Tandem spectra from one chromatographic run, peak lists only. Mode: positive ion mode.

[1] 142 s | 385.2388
          MZ        Abund
      86.095           13
     116.069            6
     120.079            4
     127.084           29
     136.074            3
     155.079           36
     156.078            4
     169.130            4
     171.109            5
     215.136          100
     216.137           10
     240.167            6
     254.146            7
     268.162            9
     272.156           38
     273.162            3
     339.234            5
     385.240           19

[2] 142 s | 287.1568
          MZ        Abund
      84.079            8
      86.094           13
      98.059            5
     105.070            4
     110.069           16
     112.086           17
     116.068          100
     117.073            4
     120.079           19
     127.084           12
     132.079            5
     142.095           26
     155.081           11
     156.088            5
     169.107            9
     186.133           25
     214.128           62
     215.127           12

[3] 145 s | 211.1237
          MZ        Abund
      86.088           14
      87.090            1
      98.050            4
     114.080            2
     127.074            1
     138.114            3
     153.050            1
     154.059            7
     155.064            1
     155.139            2
     183.131           10
     184.135            1
     211.124          100

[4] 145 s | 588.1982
          MZ        Abund
     116.060           21
     120.068           24
     136.062           13
     198.072           23
     213.103           15
     228.081           12
     246.088           12
     264.098           43
     342.149           26
     361.120           26
     389.113           31
     409.137           18
     419.117           19
     437.126           24
     504.164          100
     505.167           27
     534.171           26
     586.234           16

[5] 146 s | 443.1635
          MZ        Abund
      86.086           19
     110.057           53
     116.056          100
     120.066           13
     212.101           13
     230.111           43
     279.137           23
     298.117           18
     312.114           22
     320.127           18
     357.137           93
     358.140           22
     372.144           25
     387.145           19
     405.151           89
     406.155           22
     423.159           29
     443.162           14

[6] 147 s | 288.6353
          MZ        Abund
      83.047            4
      86.083           25
      93.030            3
      95.045            3
     110.054          100
     111.057            6
     116.052           93
     117.056            3
     161.086            3
     178.106           24
     179.111            3
     183.122            3
     206.099            3
     211.113            3
     223.122           52
     224.125            6
     251.113           44
     252.116            5

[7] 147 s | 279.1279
          MZ        Abund
      86.083           49
      87.087            2
     103.038            3
     110.055            2
     116.053            2
     120.062          100
     121.065           10
     132.081            3
     166.060            7
     233.129            3
     279.128           11

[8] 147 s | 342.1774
          MZ        Abund
      86.081           13
      98.041            1
     116.049            2
     126.033            1
     132.077            2
     183.116            9
     211.107           11
     212.109            2
     229.114          100
     230.117           10
     342.177           20

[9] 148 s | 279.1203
          MZ        Abund
      84.067            4
      86.080          100
      87.084            8
     110.050            5
     116.052            6
     120.059           88
     136.051            8
     137.049            5
     150.065            5
     166.056           13
     171.079            5
     204.099           12
     205.100            4
     232.104            4
     233.106            4
     249.118            5
     250.116            5
     279.122           12

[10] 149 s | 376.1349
          MZ        Abund
      84.060            4
      86.076           28
     103.030            2
     116.043           84
     117.046            5
     120.052          100
     121.055            7
     156.044            3
     229.101            8
     233.110           79
     234.113            9
     261.098           27
     262.102            3
     297.090            2
     312.088            3
     315.097           12
     316.100            3
     339.093            3

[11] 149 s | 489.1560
          MZ        Abund
      86.076            6
     116.043           23
     120.053            7
     136.044           31
     183.107           13
     206.053            4
     211.094           32
     213.073          100
     214.077           10
     233.074           13
     251.062            8
     261.063           13
     279.067           24
     280.070            4
     374.119           23
     375.124            5
     376.099           19
     489.156           44

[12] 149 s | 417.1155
          MZ        Abund
     116.043           25
     120.052           28
     121.055            3
     127.057           69
     128.059            4
     155.045          100
     156.047            8
     199.028            4
     211.095            8
     217.081            3
     255.005           51
     256.008            8
     263.078           11
     274.091           18
     275.095            4
     302.079           52
     303.082            8
     417.115           13

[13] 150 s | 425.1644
          MZ        Abund
      86.074           28
     116.040          100
     120.049           73
     136.040           87
     169.090           16
     183.101           28
     197.076           22
     199.093           21
     211.090           53
     213.068           11
     215.082           24
     263.071           13
     283.069           67
     284.073           11
     310.132           48
     311.057           18
     312.109           16
     425.165           43

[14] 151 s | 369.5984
          MZ        Abund
      86.071           22
     110.039           11
     116.037          100
     128.033           34
     132.042           67
     188.029            7
     201.080           33
     218.027            8
     229.067           21
     236.035           22
     251.075            6
     254.040           18
     257.054           49
     272.045            7
     275.059           24
     329.067            8
     349.088            6
     359.068           10

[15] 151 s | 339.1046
          MZ        Abund
      86.071           41
     110.038           18
     116.037          100
     120.047           10
     122.037            6
     143.075           13
     144.078            8
     166.012           13
     166.043            5
     167.043           13
     183.099            5
     195.030           10
     211.079           11
     222.025            7
     229.088           13
     239.045           41
     261.058            6
     279.067            5

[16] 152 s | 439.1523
          MZ        Abund
      86.069           16
      98.029            9
     116.033            3
     126.015            7
     167.065            1
     183.091           31
     184.094            4
     195.051            1
     211.077           60
     212.080            6
     213.055            2
     229.082           54
     230.085            6
     308.099            2
     326.104          100
     327.106           15
     328.109            2
     439.152           32

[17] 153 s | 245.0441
          MZ        Abund
      86.052            2
      86.067            9
      98.025            7
     103.017            2
     120.039           43
     121.042            3
     125.026            6
     148.026            3
     153.012            4
     154.020           39
     155.022            2
     172.054           10
     173.054            2
     189.076            1
     217.058           12
     218.063            2
     222.040            1
     245.044          100

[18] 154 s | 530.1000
          MZ        Abund
     116.027           23
     120.036           20
     141.050            6
     143.065            7
     169.034            6
     171.049           10
     217.053           57
     218.056            7
     245.037           88
     246.040           14
     263.042           14
     268.067           25
     360.058          100
     361.061           20
     387.096           15
     415.079           15
     431.068           12
     530.099            7

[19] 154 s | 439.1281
          MZ        Abund
      86.064           35
      87.068            2
      98.024            6
     116.027           21
     126.007            6
     183.081           55
     184.084            6
     211.066          100
     212.068           11
     229.070           36
     230.072            4
     296.124            3
     324.108           49
     325.110            8
     326.086           54
     327.089            8
     328.097            2
     439.128           72

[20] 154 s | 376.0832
          MZ        Abund
      86.064            6
     116.027            3
     120.036           33
     121.039            2
     132.053            2
     183.080            4
     185.094            2
     211.065            3
     217.053           22
     218.055            3
     229.070          100
     230.072           10
     233.078            2
     245.038           20
     246.042            2
     263.041            3
     279.067            2
     376.083           32

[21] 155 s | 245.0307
          MZ        Abund
      86.061            1
      91.018            1
      98.020           11
     103.014            1
     120.032           53
     121.036            4
     125.021            1
     126.028            1
     130.997            2
     137.017            1
     148.017            1
     153.004            4
     154.012           33
     155.014            2
     172.043            5
     217.047            8
     218.050            1
     245.030          100

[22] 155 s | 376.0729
          MZ        Abund
      86.062            5
     103.013            1
     116.023            2
     120.032           41
     121.035            4
     132.048            2
     183.076            2
     185.090            1
     217.047           37
     218.049            4
     229.063          100
     230.066           10
     245.030           31
     246.033            4
     263.034            2
     279.060           10
     280.062            1
     376.073           41

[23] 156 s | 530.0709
          MZ        Abund
      86.060           14
     116.020           41
     120.030           24
     143.058            9
     213.032           19
     215.048            9
     217.041           59
     229.057           10
     245.023          100
     246.025           13
     263.026           15
     268.052           14
     360.037           91
     361.042           25
     387.074           12
     415.055           12
     431.045           15
     530.069           21

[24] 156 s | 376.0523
          MZ        Abund
      86.057            5
     103.007            2
     116.017            4
     120.025           41
     121.029            4
     132.042            2
     183.067            4
     185.080            4
     211.047            2
     217.035           26
     218.037            3
     229.051          100
     230.054            8
     245.016           22
     246.018            2
     263.020            2
     279.046            4
     376.051           33

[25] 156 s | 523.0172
          MZ        Abund
     116.018           49
     120.026           65
     136.013           77
     169.057           17
     197.038           23
     213.026           11
     217.035           35
     233.023           34
     245.017           31
     261.005           64
     262.007            8
     263.020           49
     312.050           21
     360.029           38
     408.006           54
     409.008           17
     409.092            9
     523.017          100

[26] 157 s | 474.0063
          MZ        Abund
      86.055           11
     110.017           10
     116.014           19
     120.024            9
     190.006           12
     194.024           46
     195.025           10
     217.988           31
     220.001            9
     229.044           10
     245.010            9
     303.034           11
     331.016          100
     332.020           20
     358.998           48
     360.015           15
     377.000           36
     474.005           93

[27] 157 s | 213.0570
          MZ        Abund
      83.006            1
      84.040            2
      86.054           22
      87.059            1
     100.027            4
     114.036            6
     126.030            1
     140.076           17
     141.072            1
     156.073            1
     165.954            1
     166.004            1
     168.056           12
     170.023            1
     185.042            1
     185.076           23
     186.077            3
     213.057          100

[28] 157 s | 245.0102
          MZ        Abund
      84.043            3
      84.997            4
      98.011           13
     101.021            3
     103.004            5
     105.018            4
     113.052            4
     120.022           48
     121.024            3
     126.991            3
     148.007            3
     153.998           36
     169.049            8
     172.029            9
     197.033           33
     198.038            3
     217.028            8
     245.010          100

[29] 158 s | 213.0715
          MZ        Abund
      84.046            3
      86.062           21
      97.024            1
     100.033            4
     112.032            1
     114.045            3
     140.086           20
     141.092            2
     157.031            1
     165.969            1
     168.041            1
     168.068           17
     169.075            1
     185.087           19
     186.088            1
     187.042            1
     211.053            1
     213.072          100

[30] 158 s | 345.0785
          MZ        Abund
      86.061           33
     110.026           38
     116.023          100
     117.025            5
     128.054            5
     138.009            8
     165.992           25
     178.060           12
     185.086            4
     217.060            6
     223.063           17
     233.042            6
     234.027           15
     251.046           58
     252.049            7
     261.027            6
     279.032            5
     326.965            4

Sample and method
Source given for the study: Homo sapiens
MS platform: maXis
Material: culture supernatant
Method: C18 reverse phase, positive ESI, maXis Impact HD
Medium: tryptic soy broth
Strain: Clostridium cadaveris CC44 001G
Setting: anaerobic
Extract: SPE, 100% methanol elution
Data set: HMP cultures full set
Accession: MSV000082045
